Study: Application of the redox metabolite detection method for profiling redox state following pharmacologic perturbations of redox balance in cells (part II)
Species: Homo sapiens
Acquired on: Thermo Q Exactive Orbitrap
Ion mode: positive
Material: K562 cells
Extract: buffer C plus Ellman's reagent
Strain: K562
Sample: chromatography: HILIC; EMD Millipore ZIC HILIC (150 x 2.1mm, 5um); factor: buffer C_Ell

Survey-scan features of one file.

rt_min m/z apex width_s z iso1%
14.40 317.059 2.7e5 26 - -
14.40 238.114 2.2e5 41 - -
14.40 491.172 2.2e5 13 - -
14.40 415.176 1.7e5 13 - -
14.40 710.505 1.4e5 7 - -
14.40 409.158 1.4e5 15 - -
14.40 513.153 9.9e4 11 - -
14.40 304.247 8.4e4 271 - -
14.40 421.334 8.1e4 81 - -
14.40 84.044 7.3e4 52 - -
14.40 313.075 7.2e4 24 - -
14.40 408.188 6.7e4 9 - -
14.40 127.039 6.7e4 31 - -
14.40 114.055 6.1e4 44 - -
14.40 213.093 4.9e4 9 - -
14.43 203.223 2.1e5 100 - -
14.43 714.892 2.0e5 9 - -
14.43 295.077 1.9e5 24 - -
14.43 508.002 1.3e5 61 - -
14.43 237.196 1.1e5 260 - -
14.43 259.075 8.0e4 20 - -
14.43 163.075 7.3e4 92 - -
14.43 311.042 6.6e4 15 - -
14.43 238.180 6.2e4 252 - -
14.43 276.074 5.9e4 20 - -
14.47 175.058 1.6e5 17 - -
14.47 175.131 1.4e5 20 - -
14.47 339.041 1.2e5 22 - -
14.47 241.064 1.1e5 22 - -
14.47 828.422 9.2e4 9 - -
14.47 220.085 6.9e4 9 - -
14.47 621.693 6.3e4 11 - -
14.47 291.639 5.8e4 9 - -
14.47 319.029 5.7e4 11 - -
14.51 333.024 8.3e4 26 - -
14.51 237.080 7.1e4 20 - -
14.51 136.931 6.2e4 129 - -
14.51 317.047 6.0e4 24 - -
14.54 88.076 1.5e5 273 - -
14.54 714.475 1.2e5 24 - -
14.54 827.920 7.0e4 17 - -
14.54 139.112 6.7e4 197 - -
14.54 391.284 6.2e4 140 - -
14.58 484.975 6.1e4 39 - -
14.58 212.105 5.4e4 13 - -
14.61 828.255 6.7e4 13 - -
14.65 252.163 1.2e5 26 - -
14.65 328.011 1.0e5 271 - -
14.65 659.901 6.3e4 13 - -
14.65 278.202 6.0e4 103 - -
14.65 158.913 5.8e4 107 - -
14.69 339.344 1.0e5 127 - -
14.69 122.096 7.0e4 201 - -
14.69 659.594 6.5e4 11 - -
14.69 220.133 6.4e4 250 - -
14.69 290.268 5.5e4 81 - -
14.69 710.505 5.2e4 11 - -
14.72 139.050 7.7e4 131 - -
14.76 218.984 1.1e5 188 - -
14.80 659.670 6.9e4 13 - -
14.80 251.185 6.2e4 131 - -
14.80 362.984 6.1e4 96 - -
14.83 172.116 1.4e5 260 - -
14.83 383.399 1.1e5 112 - -
14.83 621.192 1.0e5 9 - -
14.83 313.175 8.5e4 265 - -
14.83 428.275 7.6e4 252 - -
14.83 212.105 6.0e4 9 - -
14.83 120.102 5.2e4 48 - -
14.87 340.267 1.9e5 252 - -
14.87 262.906 1.1e5 109 - -
14.87 521.064 6.8e4 15 - -
14.87 779.700 6.3e4 13 - -
14.87 300.201 4.9e4 28 - -
14.91 714.976 7.3e4 9 - -
14.94 175.127 9.7e4 22 - -
14.94 203.006 8.4e4 125 - -
14.94 621.568 8.3e4 9 - -
14.94 220.925 6.9e4 138 - -
14.94 828.087 5.8e4 13 - -
14.98 714.476 7.4e4 11 - -
15.02 212.084 5.2e4 15 - -
15.09 147.076 5.9e4 120 - -
15.09 892.160 4.9e4 11 - -
15.13 198.905 1.1e5 186 - -
15.13 284.888 6.8e4 101 - -
15.13 120.055 6.2e4 98 - -
15.16 177.957 8.1e4 144 - -
15.16 177.039 7.7e4 258 - -
15.20 714.726 1.3e5 13 - -
15.20 217.950 1.1e5 215 - -
15.20 159.117 1.1e5 269 - -
15.20 621.568 9.3e4 9 - -
15.20 714.809 9.1e4 18 - -
15.20 176.923 5.4e4 210 - -
15.20 178.122 4.9e4 151 - -
15.23 142.948 4.3e5 241 - -
15.23 828.255 7.2e4 15 - -
15.27 130.933 5.4e4 204 - -
15.38 191.164 1.1e5 265 - -
15.42 201.972 5.5e4 92 - -
15.45 82.014 5.6e4 252 - -
15.49 129.138 8.1e5 44 - -
15.49 90.091 5.2e4 55 - -
15.49 257.153 4.9e4 37 - -
15.60 430.000 2.1e5 22 1 15
15.60 132.065 5.2e4 149 - -
15.67 174.128 5.0e4 215 - -
15.71 154.086 6.1e4 250 - -
15.78 139.018 7.8e4 118 - -
15.82 714.559 7.7e4 9 - -
15.93 129.138 6.7e5 9 - -
15.93 714.807 6.1e4 9 - -
15.93 367.004 6.0e4 37 - -
15.93 714.725 5.7e4 15 - -
15.93 113.107 5.4e4 245 - -
15.93 374.062 5.0e4 39 - -
15.96 179.990 5.3e4 241 - -
16.04 367.181 1.1e5 61 - -
16.07 129.138 9.6e5 57 - -
16.07 152.047 8.5e5 508 - -
16.07 119.089 1.7e5 273 - -
16.07 123.040 1.6e5 252 - -
16.07 150.112 7.9e4 260 - -
16.07 238.898 6.7e4 234 - -
16.07 285.199 5.6e4 166 - -
16.07 146.159 5.5e4 88 - -
16.07 141.138 4.9e4 13 - -
16.07 177.054 4.9e4 46 - -
16.11 172.133 5.6e4 127 - -
16.15 212.084 5.6e4 70 - -
16.26 125.071 9.4e4 278 - -
16.26 282.221 5.2e4 116 - -
16.29 270.148 5.1e4 46 - -
16.33 239.932 6.2e4 182 - -
16.33 714.641 5.9e4 20 - -
16.37 621.192 8.8e4 39 - -
16.40 621.317 1.3e5 9 - -
16.48 710.220 7.8e4 11 - -
16.73 284.196 3.0e5 258 - -
16.73 257.152 6.2e4 9 - -
16.73 90.091 5.6e4 37 - -
16.73 164.067 5.5e4 215 - -
16.77 151.096 8.8e4 263 - -
16.84 621.317 1.1e5 18 - -
16.84 141.138 5.2e4 81 - -
16.95 212.084 6.1e4 39 - -
16.99 710.220 1.2e5 11 - -
16.99 233.967 6.1e4 171 - -
16.99 172.097 5.0e4 247 - -
17.02 274.944 6.5e4 147 - -
17.02 400.243 5.7e4 250 - -
17.02 291.639 5.2e4 142 - -
17.13 376.891 5.5e4 221 - -
17.17 102.013 6.7e4 175 - -
17.21 163.133 1.6e5 271 - -
17.21 709.790 9.4e4 35 - -
17.21 139.018 7.2e4 118 - -
17.24 205.086 7.7e4 267 - -
17.28 621.442 8.0e4 11 - -
17.28 123.117 5.6e4 134 - -
17.32 828.254 5.1e4 20 - -
17.35 621.192 6.9e4 20 - -
17.35 621.567 5.8e4 33 - -
17.39 198.001 1.2e5 186 - -
17.42 458.689 1.5e5 90 - -
17.42 197.017 9.0e4 158 - -
17.57 119.085 1.4e5 55 - -
17.75 143.039 2.9e5 217 - -
17.75 119.085 1.1e5 9 - -
17.75 459.190 6.3e4 90 - -
17.79 710.076 1.1e5 42 - -
17.79 297.959 5.8e4 217 - -
17.83 273.959 5.7e4 158 - -
17.86 129.138 7.7e5 15 - -
17.86 219.982 8.0e4 155 - -
17.86 212.105 5.7e4 13 - -
18.01 119.039 5.8e4 127 - -
18.01 96.957 5.6e4 245 - -
18.01 621.566 5.2e4 9 - -
18.08 129.138 1.0e6 11 - -
18.08 362.897 6.8e4 59 - -
18.08 120.023 6.2e4 180 - -
18.08 215.973 5.1e4 138 - -
18.08 285.199 5.0e4 57 - -
18.08 212.086 4.9e4 26 - -
18.12 128.953 9.2e5 77 - -
18.12 169.133 6.4e4 258 - -
18.12 212.084 6.2e4 90 - -
18.12 467.694 6.2e4 53 - -
18.12 214.939 5.7e4 44 - -
18.12 157.133 5.2e4 155 - -
18.19 710.220 7.0e4 11 - -
18.23 709.789 7.5e4 28 - -
18.23 143.107 5.9e4 247 - -
18.26 212.105 5.3e4 15 - -
18.34 296.925 1.3e5 158 - -
18.34 155.106 5.9e4 256 - -
18.37 260.879 6.3e4 68 - -
18.45 129.138 1.0e6 24 - -
18.45 154.044 2.8e5 276 - -
18.45 218.948 2.1e5 48 - -
18.45 161.096 2.1e5 523 1 14
18.45 199.169 1.3e5 276 - -
18.45 186.944 1.2e5 44 - -
18.45 136.950 1.1e5 228 - -
18.45 241.154 1.1e5 265 - -
18.45 181.939 1.1e5 18 - -
18.45 200.950 6.9e4 42 - -
18.45 166.107 6.4e4 243 - -
18.45 284.920 5.5e4 35 - -
18.45 212.105 5.0e4 11 - -
18.45 220.937 4.9e4 59 - -
18.48 164.930 3.3e5 243 - -
18.48 202.921 2.9e5 57 - -
18.48 140.971 2.8e5 68 - -
18.48 206.943 8.6e4 31 - -
18.48 144.927 7.4e4 129 - -
18.52 186.912 2.6e5 35 - -
18.52 180.964 2.3e5 30 - -
18.52 268.893 1.8e5 26 - -
18.52 226.936 8.6e4 15 - -
18.52 378.904 6.0e4 9 - -
18.52 242.914 5.5e4 17 - -
18.56 226.904 2.2e5 15 - -
18.56 266.896 1.9e5 11 - -
18.56 308.885 1.7e5 15 - -
18.56 374.857 1.5e5 30 - -
18.56 484.895 1.5e5 22 - -
18.56 286.927 1.4e5 24 - -
18.56 332.868 1.3e5 11 - -
18.56 414.849 1.1e5 11 - -
18.56 546.793 9.1e4 13 - -
18.56 312.907 8.4e4 11 - -
18.56 292.908 8.1e4 13 - -
18.56 352.899 7.4e4 11 - -
18.56 482.822 7.0e4 11 - -
18.56 480.821 6.7e4 15 - -
18.56 460.840 5.6e4 9 - -
18.56 146.159 5.6e4 17 - -
18.56 464.844 5.5e4 9 - -
18.56 358.879 5.0e4 11 - -
18.59 484.843 1.0e5 13 - -
18.59 418.871 9.0e4 11 - -
18.59 444.850 7.9e4 13 - -
18.59 398.839 6.9e4 9 - -
18.59 652.756 5.4e4 9 - -
18.59 454.841 5.4e4 9 - -
18.63 551.812 7.9e4 11 - -
18.63 531.815 7.7e4 9 - -
18.70 296.051 1.4e5 17 - -
18.70 256.058 9.9e4 9 - -
18.70 261.120 7.4e4 20 - -
18.74 235.080 1.6e5 15 - -
18.77 316.187 6.0e5 41 - -
18.77 130.142 8.7e4 50 - -
18.77 425.287 8.5e4 9 - -
18.77 236.072 8.3e4 9 - -
18.77 176.122 6.4e4 9 - -
18.81 234.929 4.2e5 9 - -
18.81 888.739 3.8e5 21 - -
18.81 119.085 1.6e5 37 - -
18.81 330.008 1.2e5 271 - -
18.81 136.021 1.1e5 282 - -
18.84 813.774 6.1e5 23 - -
18.84 128.914 5.6e5 30 - -
18.84 864.782 5.6e5 21 - -
18.84 870.701 4.3e5 23 - -
18.84 939.746 3.4e5 23 - -
18.84 837.725 3.1e5 23 - -
18.84 128.963 2.4e5 9 - -
18.84 624.328 2.3e5 17 - -
18.84 959.753 2.1e5 17 - -
18.84 656.830 1.8e5 19 - -
18.84 532.832 1.8e5 23 - -
18.84 803.283 1.8e5 13 - -
18.88 519.838 1.1e6 23 - -
18.88 398.884 9.4e5 21 - -
18.88 553.813 8.6e5 21 1 48
18.88 740.783 6.3e5 21 - -
18.88 274.894 5.7e5 26 - -
18.88 968.774 4.7e5 21 - -
18.88 464.857 4.2e5 21 - -
18.88 169.949 3.9e5 26 - -
18.88 700.765 3.5e5 21 - -
18.88 128.937 2.8e5 15 - -
18.88 908.745 2.8e5 23 - -
18.88 426.868 2.7e5 26 - -
18.88 128.945 2.5e5 13 - -
18.88 773.755 2.5e5 19 - -
18.88 655.329 2.4e5 13 - -
18.88 976.663 2.4e5 17 - -
18.88 444.872 2.3e5 11 - -
18.88 582.338 2.1e5 19 - -
18.88 699.767 1.8e5 15 - -
18.88 765.739 1.7e5 15 - -
18.88 717.830 1.6e5 23 - -
18.88 73.196 1.5e5 21 - -
18.88 743.758 1.5e5 19 - -
18.88 70.753 1.5e5 26 - -
18.88 89.107 1.4e5 26 - -
18.88 359.895 1.4e5 13 - -
18.88 274.788 1.3e5 9 - -
18.88 77.641 1.2e5 15 - -
18.88 72.757 1.1e5 19 - -
18.88 80.085 9.4e4 19 - -
18.91 603.819 9.9e5 21 - -
18.91 656.801 9.9e5 21 - -
18.91 342.885 9.0e5 26 - -
18.91 645.810 8.0e5 23 - -
18.91 897.756 4.7e5 19 - -
18.91 677.812 4.1e5 21 1 35
18.91 699.795 3.5e5 19 - -
18.91 340.903 3.3e5 17 - -
18.91 689.773 3.3e5 15 - -
18.91 404.886 2.9e5 23 - -
18.91 990.754 2.7e5 21 - -
18.91 465.885 2.4e5 23 - -
18.91 660.778 2.3e5 11 - -
18.91 297.921 2.3e5 21 - -
18.91 899.728 2.2e5 13 - -
18.91 540.348 2.2e5 11 - -
18.91 761.293 2.2e5 9 2 112
18.91 666.321 2.0e5 11 - -
18.91 823.794 2.0e5 17 - -
18.91 919.736 1.9e5 19 - -
18.91 907.776 1.9e5 23 - -
18.91 943.686 1.9e5 11 - -
18.91 686.329 1.6e5 11 - -
18.95 466.855 1.0e6 23 - -
18.95 605.791 9.9e5 17 - -
18.95 928.756 9.5e5 21 - -
18.95 634.819 8.9e5 21 - -
18.95 360.877 8.7e5 23 - -
18.95 729.792 8.1e5 21 - -
18.95 559.855 8.0e5 19 - -
18.95 800.810 7.9e5 21 - -
18.95 413.872 7.7e5 26 - -
18.95 855.764 7.1e5 17 - -
18.95 455.864 6.8e5 26 - -
18.95 583.809 6.8e5 23 - -
18.95 833.783 6.6e5 21 - -
18.95 950.737 5.5e5 21 - -
18.95 769.809 5.0e5 21 - -
18.95 709.782 4.9e5 23 - -
18.95 128.992 4.8e5 19 - -
18.95 711.755 4.5e5 19 - -
18.95 751.773 4.2e5 23 - -
18.95 678.769 3.8e5 19 - -
18.95 274.935 3.8e5 28 - -
18.95 835.756 3.4e5 21 - -
18.95 877.746 3.1e5 23 - -
18.95 509.348 2.9e5 21 - -
18.95 517.864 2.8e5 26 - -
18.95 846.745 2.8e5 21 - -
18.95 613.338 2.6e5 15 - -
18.95 371.881 2.5e5 15 - -
18.95 822.740 2.4e5 23 - -
18.95 895.781 2.4e5 11 - -
18.95 102.974 2.2e5 17 - -
18.95 941.718 2.0e5 17 - -
18.95 542.320 1.9e5 13 - -
18.95 668.293 1.5e5 19 - -
18.95 814.276 1.5e5 17 - -
18.95 75.200 1.2e5 19 - -
18.95 75.199 1.1e5 21 - -
18.95 219.174 8.4e4 9 - -
18.98 749.800 1.1e6 19 - -
18.98 707.810 1.0e6 21 - -
18.98 212.935 1.0e6 23 - -
18.98 550.837 9.9e5 21 - -
18.98 601.846 9.8e5 21 - -
18.98 643.837 9.1e5 23 - -
18.98 780.801 8.4e5 21 - -
18.98 771.782 8.3e5 19 - -
18.98 685.828 8.3e5 21 - -
18.98 528.855 7.9e5 21 - -
18.98 791.792 7.8e5 21 - -
18.98 477.845 7.8e5 21 - -
18.98 886.764 7.1e5 15 - -
18.98 667.792 7.1e5 21 - -
18.98 802.783 6.9e5 17 - -
18.98 382.878 6.8e5 19 - -
18.98 866.757 6.5e5 23 - -
18.98 954.683 6.5e5 19 - -
18.98 793.764 6.1e5 19 - -
18.98 727.819 6.1e5 21 - -
18.98 358.917 5.6e5 26 - -
18.98 674.837 5.5e5 17 - -
18.98 824.765 5.4e5 19 - -
18.98 590.855 5.0e5 19 - -
18.98 932.702 4.8e5 21 - -
18.98 910.723 4.8e5 21 - -
18.98 509.849 4.7e5 21 1 35
18.98 811.801 4.6e5 19 - -
18.98 274.897 4.4e5 23 - -
18.98 340.860 4.0e5 23 - -
18.98 815.746 3.8e5 19 - -
18.98 795.737 3.4e5 15 - -
18.98 853.792 3.3e5 23 - -
